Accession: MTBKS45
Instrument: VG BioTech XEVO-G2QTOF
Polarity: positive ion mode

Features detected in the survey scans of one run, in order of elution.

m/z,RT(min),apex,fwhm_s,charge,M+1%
187.128,11.79,2.9e2,2,-,-
245.115,11.79,6.4e2,3,-,-
430.246,11.79,6.2e2,2,-,-
785.467,11.79,3.2e2,2,1,54
234.021,11.79,5.3e2,1,-,-
215.127,11.79,5.7e2,4,-,-
217.105,11.79,4.3e2,3,-,-
410.276,11.80,4.1e2,1,-,-
721.489,11.80,2.6e2,1,-,-
391.279,11.80,5.2e2,1,-,-
368.300,11.80,3.3e2,2,-,-
130.158,11.80,2.9e2,1,-,-
289.143,11.80,6.1e2,2,-,-
249.214,11.80,3.6e2,1,-,-
249.210,11.80,3.6e2,2,-,-
102.090,11.80,3.2e2,0,-,-
171.150,11.81,4.4e2,5,-,-
233.084,11.81,2.8e2,1,-,-
375.224,11.81,4.7e2,1,-,-
591.388,11.81,2.6e2,5,-,-
234.020,11.81,5.0e2,1,-,-
393.302,11.81,4.9e2,1,-,-
196.065,11.81,4.6e2,1,-,-
354.293,11.82,2.9e2,1,-,-
229.143,11.82,6.1e2,2,-,-
182.191,11.82,4.8e2,3,-,-
591.399,11.82,2.6e2,1,-,-
289.140,11.82,3.1e2,1,-,-
430.238,11.82,2.6e2,1,-,-
234.022,11.83,4.9e2,3,-,-
371.316,11.83,3.8e2,1,-,-
139.915,11.83,3.1e2,2,-,-
187.129,11.83,2.7e2,2,-,-
102.128,11.83,3.3e2,2,-,-
115.086,11.83,2.6e2,2,-,-
234.015,11.83,3.3e2,1,-,-
233.076,11.84,4.0e2,0,-,-
104.106,11.84,3.3e2,2,-,-
413.267,11.84,2.8e2,1,-,-
271.979,11.84,2.7e2,2,-,-
233.079,11.84,5.5e2,2,-,-
249.202,11.84,3.2e2,1,-,-
273.115,11.84,3.0e2,1,-,-
391.290,11.84,3.0e2,1,1,36
229.139,11.85,3.5e2,1,-,-
215.124,11.85,6.2e2,1,-,-
368.298,11.85,4.4e2,2,-,-
280.254,11.85,2.8e2,1,-,-
391.277,11.85,2.7e2,1,1,29
217.102,11.86,3.3e2,1,-,-
130.157,11.86,2.8e2,1,-,-
215.127,11.86,6.3e2,3,-,-
171.148,11.86,4.3e2,1,-,-
415.283,11.86,2.8e2,0,-,-
280.249,11.86,2.6e2,1,-,-
104.107,11.86,3.7e2,1,-,-
229.143,11.87,4.3e2,1,-,-
196.063,11.87,3.9e2,4,-,-
229.140,11.88,5.6e2,2,-,-
354.288,11.88,3.0e2,4,-,-
217.106,11.89,5.2e2,3,-,-
279.104,11.89,4.4e2,1,-,-
457.265,11.89,3.1e2,1,-,-
338.344,11.89,3.1e2,4,-,-
429.240,11.89,5.8e2,2,-,-
279.089,11.89,5.6e2,1,-,-
231.100,11.89,4.2e2,2,-,-
173.079,11.89,3.0e2,3,-,-
338.340,11.90,2.9e2,2,-,-
102.127,11.90,3.0e2,1,-,-
368.300,11.90,3.6e2,1,-,-
233.084,11.90,4.6e2,1,-,-
158.097,11.90,3.2e2,0,-,-
249.206,11.90,5.0e2,1,1,27
249.213,11.91,3.9e2,1,-,-
231.103,11.91,3.2e2,1,-,-
146.982,11.91,5.4e2,1,-,-
102.092,11.91,2.7e2,1,-,-
234.020,11.92,5.7e2,4,-,-
196.066,11.92,5.0e2,1,-,-
115.086,11.92,3.3e2,1,-,-
233.076,11.92,5.4e2,1,-,-
289.140,11.92,3.0e2,2,-,-
130.161,11.92,2.8e2,1,-,-
170.098,11.93,4.5e2,2,-,-
419.316,11.93,4.1e2,1,-,-
171.154,11.93,2.8e2,1,-,-
429.239,11.93,5.6e2,1,-,-
233.085,11.93,2.9e2,1,-,-
158.098,11.93,3.8e2,2,-,-
375.209,11.93,3.2e2,1,-,-
391.280,11.93,2.7e2,2,-,-
187.128,11.94,2.9e2,1,-,-
368.301,11.94,3.6e2,3,-,-
419.310,11.94,2.7e2,1,-,-
102.130,11.94,2.6e2,1,-,-
182.191,11.94,5.3e2,5,-,-
207.159,11.94,3.4e2,1,-,-
115.088,11.94,2.9e2,2,-,-
122.925,11.94,2.7e2,1,-,-
422.307,11.95,2.9e2,1,-,-
354.282,11.95,2.9e2,1,-,-
171.149,11.96,5.0e2,5,-,-
391.283,11.96,4.4e2,1,-,-
419.317,11.96,3.5e2,1,-,-
196.066,11.96,3.8e2,1,-,-
591.392,11.96,2.6e2,1,-,-
419.323,11.96,2.9e2,1,-,-
547.363,11.96,2.7e2,2,-,-
215.128,11.96,5.0e2,1,-,-
102.128,11.97,2.9e2,1,-,-
112.085,11.98,5.4e2,1,-,-
149.022,11.98,2.8e2,1,-,-
368.300,11.98,4.3e2,2,-,-
196.064,11.98,3.8e2,3,-,-
158.096,11.98,2.9e2,2,-,-
233.080,11.98,4.0e2,3,-,-
419.316,11.99,5.7e2,4,-,-
146.978,11.99,3.0e2,1,-,-
354.289,11.99,2.9e2,2,-,-
215.130,11.99,3.8e2,1,-,-
279.091,12.00,6.2e2,1,-,-
102.126,12.00,2.9e2,1,-,-
104.106,12.00,3.9e2,3,-,-
231.101,12.00,3.3e2,1,-,-
207.160,12.00,3.0e2,1,-,-
229.138,12.00,3.6e2,1,-,-
217.105,12.01,5.5e2,1,-,-
171.150,12.01,5.1e2,2,-,-
170.097,12.01,5.3e2,1,-,-
422.300,12.02,3.4e2,2,-,-
231.099,12.02,3.4e2,1,-,-
419.310,12.02,3.7e2,2,-,-
570.459,12.02,2.7e2,2,-,-
249.207,12.03,4.6e2,10,-,-
422.308,12.03,3.6e2,2,-,-
429.240,12.03,5.0e2,7,-,-
287.167,12.03,6.2e2,1,-,-
234.020,12.03,5.7e2,2,-,-
207.158,12.03,2.9e2,1,-,-
174.128,12.04,5.8e2,2,-,-
271.980,12.04,2.9e2,1,-,-
115.087,12.04,2.7e2,2,-,-
354.285,12.05,3.5e2,1,-,-
207.161,12.05,2.8e2,2,-,-
391.285,12.05,3.1e2,4,-,-
340.349,12.05,4.6e2,2,-,-
217.106,12.05,5.3e2,3,-,-
233.078,12.05,4.1e2,1,-,-
112.087,12.05,5.0e2,1,-,-
251.188,12.05,2.7e2,1,-,-
228.197,12.06,3.8e2,1,1,17
196.063,12.06,3.7e2,2,-,-
139.916,12.06,3.1e2,2,-,-
429.243,12.06,3.8e2,1,-,-
229.141,12.06,5.0e2,3,-,-
354.289,12.07,2.7e2,1,-,-
158.095,12.07,4.9e2,1,-,-
266.150,12.07,4.5e2,1,-,-
231.105,12.08,3.5e2,1,-,-
207.155,12.08,2.9e2,1,-,-
234.019,12.08,3.7e2,1,-,-
217.106,12.08,5.8e2,2,-,-
139.913,12.08,3.1e2,1,-,-
187.126,12.08,2.8e2,2,-,-
289.140,12.08,4.2e2,3,-,-
217.102,12.08,3.6e2,2,-,-
354.285,12.09,3.1e2,3,-,-
196.065,12.09,2.8e2,2,-,-
102.130,12.09,3.3e2,1,-,-
459.309,12.09,2.9e2,1,-,-
234.023,12.10,3.4e2,2,-,-
102.129,12.10,3.2e2,1,-,-
233.078,12.10,4.2e2,2,-,-
245.120,12.11,3.1e2,1,-,-
232.017,12.11,2.7e2,3,-,-
289.144,12.11,5.5e2,2,-,-
315.175,12.11,2.6e2,1,-,-
375.217,12.11,5.9e2,1,-,-
457.271,12.12,3.7e2,2,-,-
422.308,12.12,2.8e2,3,1,27
102.128,12.12,4.7e2,1,-,-
354.279,12.12,2.8e2,1,-,-
289.142,12.13,5.0e2,4,-,-
368.301,12.13,4.4e2,2,-,-
429.235,12.13,3.7e2,3,-,-
698.218,12.13,2.6e2,1,-,-
245.112,12.13,4.6e2,1,-,-
391.287,12.13,2.9e2,0,-,-
233.081,12.13,5.2e2,2,-,-
371.254,12.14,2.7e2,1,-,-
339.351,12.14,4.2e2,1,-,-
217.105,12.14,4.0e2,2,-,-
429.240,12.15,5.7e2,5,-,-
339.347,12.15,4.4e2,2,-,-
103.955,12.15,2.7e2,1,-,-
173.077,12.15,3.2e2,1,-,-
368.303,12.15,4.1e2,3,-,-
699.221,12.15,2.6e2,1,-,-
705.133,12.16,3.7e2,3,-,-
280.251,12.16,2.7e2,1,-,-
249.211,12.16,4.1e2,1,-,-
705.121,12.16,3.6e2,1,1,44
591.392,12.16,2.6e2,1,-,-
707.132,12.16,3.0e2,2,-,-
391.282,12.16,2.6e2,1,-,-
217.105,12.16,5.1e2,1,-,-
231.101,12.16,3.8e2,3,-,-
706.134,12.17,2.7e2,1,-,-
104.107,12.17,3.8e2,3,-,-
399.314,12.17,2.6e2,1,-,-
182.191,12.17,5.7e2,3,-,-
249.211,12.18,2.9e2,1,-,-
684.206,12.18,4.7e2,1,-,-
251.185,12.18,2.6e2,1,-,-
102.125,12.18,3.2e2,1,-,-
698.217,12.18,3.2e2,3,-,-
249.207,12.19,3.4e2,1,-,-
231.102,12.19,3.2e2,1,-,-
217.104,12.19,3.4e2,1,-,-
139.914,12.20,3.2e2,4,-,-
289.139,12.20,3.1e2,1,-,-
262.179,12.20,2.9e2,1,-,-
170.096,12.20,4.3e2,2,1,16
196.065,12.20,3.2e2,3,-,-
635.415,12.20,2.8e2,1,-,-
705.147,12.20,2.7e2,1,-,-
234.022,12.20,3.3e2,1,-,-
503.334,12.21,3.2e2,1,-,-
705.128,12.21,3.6e2,1,-,-
173.079,12.21,2.9e2,2,-,-
139.917,12.21,2.8e2,1,-,-
338.354,12.22,2.7e2,1,-,-
215.130,12.22,5.4e2,1,-,-
158.097,12.22,3.7e2,6,-,-
289.147,12.22,3.3e2,1,-,-
251.187,12.23,2.8e2,2,-,-
102.128,12.23,4.2e2,1,-,-
338.345,12.23,3.4e2,1,-,-
231.102,12.23,3.9e2,4,-,-
231.099,12.24,4.5e2,2,-,-
391.284,12.24,3.1e2,1,-,-
591.386,12.24,2.6e2,1,-,-
338.341,12.24,4.1e2,1,-,-
170.094,12.24,4.0e2,1,-,-
234.020,12.24,4.4e2,4,-,-
327.194,12.27,2.7e2,3,-,-
171.149,12.27,5.5e2,4,-,-
187.126,12.27,3.0e2,2,-,-
139.916,12.27,2.7e2,1,-,-
375.220,12.28,5.4e2,3,-,-
174.125,12.28,3.7e2,2,-,-
217.105,12.28,5.3e2,3,-,-
338.344,12.28,4.8e2,1,-,-
359.248,12.28,2.9e2,1,-,-
249.207,12.28,3.3e2,1,-,-
391.277,12.28,2.6e2,3,-,-
233.080,12.28,4.0e2,5,-,-
139.914,12.28,3.3e2,3,-,-
130.159,12.29,3.4e2,1,-,-
289.143,12.29,5.4e2,5,-,-
174.132,12.29,4.0e2,1,-,-
112.086,12.29,4.6e2,1,-,-
391.285,12.30,3.4e2,1,-,-
289.133,12.30,3.2e2,1,-,-
359.240,12.30,2.9e2,1,-,-
368.302,12.30,4.2e2,2,-,-
415.279,12.30,3.0e2,1,-,-
375.217,12.30,6.4e2,3,-,-
234.018,12.30,5.6e2,7,-,-
249.203,12.31,3.3e2,2,-,-
187.128,12.31,2.9e2,2,-,-
354.283,12.31,2.9e2,1,-,-
289.144,12.31,5.2e2,1,-,-
196.066,12.32,4.5e2,1,-,-
182.190,12.33,5.5e2,6,-,-
229.137,12.33,3.7e2,2,-,-
158.097,12.33,4.0e2,3,-,-
633.123,12.33,3.2e2,1,-,-
234.024,12.33,3.1e2,1,-,-
196.062,12.33,2.9e2,2,-,-
429.239,12.34,6.0e2,3,1,38
624.204,12.34,4.9e2,1,-,-
368.305,12.34,4.3e2,2,-,-
231.099,12.34,3.9e2,3,-,-
632.123,12.34,3.9e2,1,-,-
112.087,12.34,3.6e2,1,-,-
231.103,12.34,4.2e2,1,-,-
217.102,12.34,3.3e2,1,-,-
232.015,12.34,3.0e2,1,-,-
207.164,12.34,2.7e2,1,-,-
182.194,12.34,4.7e2,2,-,-
612.179,12.35,5.5e2,1,-,-
217.105,12.35,3.6e2,1,-,-
632.114,12.35,5.3e2,2,-,-
249.207,12.35,5.1e2,2,-,-
187.125,12.35,2.9e2,1,-,-
171.150,12.35,4.3e2,7,-,-
626.208,12.35,3.9e2,0,-,-
173.079,12.35,2.7e2,2,-,-
139.913,12.36,3.5e2,1,-,-
625.199,12.36,5.5e2,1,-,-
139.916,12.36,3.8e2,2,-,-
625.208,12.36,3.4e2,3,-,-
633.129,12.36,3.3e2,1,-,-
625.191,12.36,2.7e2,2,-,-
217.106,12.37,4.2e2,1,-,-
391.285,12.37,3.1e2,2,-,-
359.238,12.37,2.8e2,1,-,-
633.114,12.37,5.4e2,1,1,55
234.022,12.37,3.4e2,2,-,-
612.196,12.38,4.7e2,1,-,-
171.144,12.38,3.3e2,1,-,-
245.114,12.38,5.9e2,1,-,-
187.126,12.38,3.1e2,1,-,-
257.137,12.38,2.8e2,2,-,-
196.067,12.39,3.1e2,2,-,-
375.214,12.39,6.0e2,2,-,-
624.197,12.39,5.8e2,1,-,-
217.105,12.39,3.3e2,1,-,-
338.343,12.39,3.0e2,2,-,-
234.019,12.40,4.3e2,1,-,-
187.130,12.40,2.9e2,1,-,-
232.013,12.40,2.9e2,1,-,-
146.982,12.40,5.1e2,2,-,-
327.193,12.40,2.6e2,1,-,-
422.308,12.40,3.8e2,2,-,-
279.094,12.40,6.2e2,1,-,-
289.144,12.40,3.9e2,1,-,-
170.097,12.41,4.2e2,1,-,-
289.141,12.41,4.8e2,3,-,-
234.016,12.41,3.2e2,2,-,-
196.063,12.41,3.1e2,3,-,-
429.240,12.41,6.2e2,3,-,-
632.121,12.41,2.7e2,1,-,-
249.205,12.41,3.7e2,1,-,-
422.301,12.41,3.2e2,1,-,-
182.190,12.42,5.0e2,2,-,-
359.238,12.42,3.9e2,2,-,-
207.160,12.42,3.3e2,1,-,-
232.020,12.42,3.0e2,1,-,-
233.082,12.42,3.8e2,2,-,-
130.161,12.42,3.3e2,1,-,-
158.093,12.42,2.6e2,1,-,-
231.100,12.43,3.7e2,4,-,-
631.123,12.43,3.0e2,2,-,-
280.249,12.43,2.9e2,1,-,-
217.106,12.43,5.4e2,6,-,-
146.980,12.43,6.1e2,3,-,-
233.079,12.44,4.7e2,3,-,-
231.104,12.44,3.8e2,1,-,-
368.301,12.44,4.7e2,1,-,-
215.130,12.45,4.9e2,1,-,-
215.126,12.45,6.1e2,2,-,-
187.126,12.45,2.8e2,0,-,-
429.239,12.45,4.5e2,2,-,-
207.157,12.45,3.4e2,1,-,-
391.290,12.46,2.9e2,1,-,-
368.300,12.46,4.3e2,3,-,-
375.216,12.46,6.3e2,5,-,-
234.019,12.46,4.4e2,1,-,-
173.078,12.46,3.1e2,4,-,-
289.148,12.46,4.2e2,1,-,-
338.342,12.46,3.3e2,3,-,-
327.194,12.46,3.0e2,1,-,-
139.918,12.47,2.9e2,1,-,-
371.256,12.47,2.7e2,1,-,-
245.115,12.47,6.0e2,3,-,-
279.099,12.47,5.1e2,1,-,-
231.102,12.47,4.0e2,1,-,-
104.107,12.47,3.8e2,1,-,-
354.286,12.47,2.9e2,2,-,-
187.128,12.47,2.7e2,1,-,-
359.241,12.47,3.6e2,1,-,-
207.161,12.47,2.6e2,1,-,-
215.127,12.48,5.5e2,1,1,17
229.145,12.48,5.0e2,1,-,-
249.208,12.48,3.5e2,2,-,-
112.089,12.48,3.0e2,2,-,-
217.109,12.48,4.5e2,1,-,-
679.438,12.48,2.8e2,1,1,24
195.124,12.48,2.6e2,1,-,-
289.153,12.49,3.1e2,1,-,-
368.306,12.49,2.8e2,1,-,-
429.245,12.49,5.8e2,4,-,-
130.159,12.50,2.9e2,2,-,-
233.086,12.50,2.6e2,1,-,-
375.215,12.50,6.2e2,4,-,-
231.103,12.51,3.6e2,1,-,-
429.251,12.51,3.4e2,1,-,-
429.232,12.51,3.2e2,2,-,-
104.106,12.51,3.8e2,1,-,-
102.127,12.51,2.8e2,3,-,-
174.129,12.52,5.2e2,5,-,-
368.294,12.52,3.0e2,1,-,-
158.096,12.52,3.2e2,1,-,-
187.128,12.52,2.8e2,1,-,-
233.081,12.52,5.1e2,2,-,-
207.160,12.52,2.9e2,1,-,-
122.925,12.53,2.7e2,2,-,-
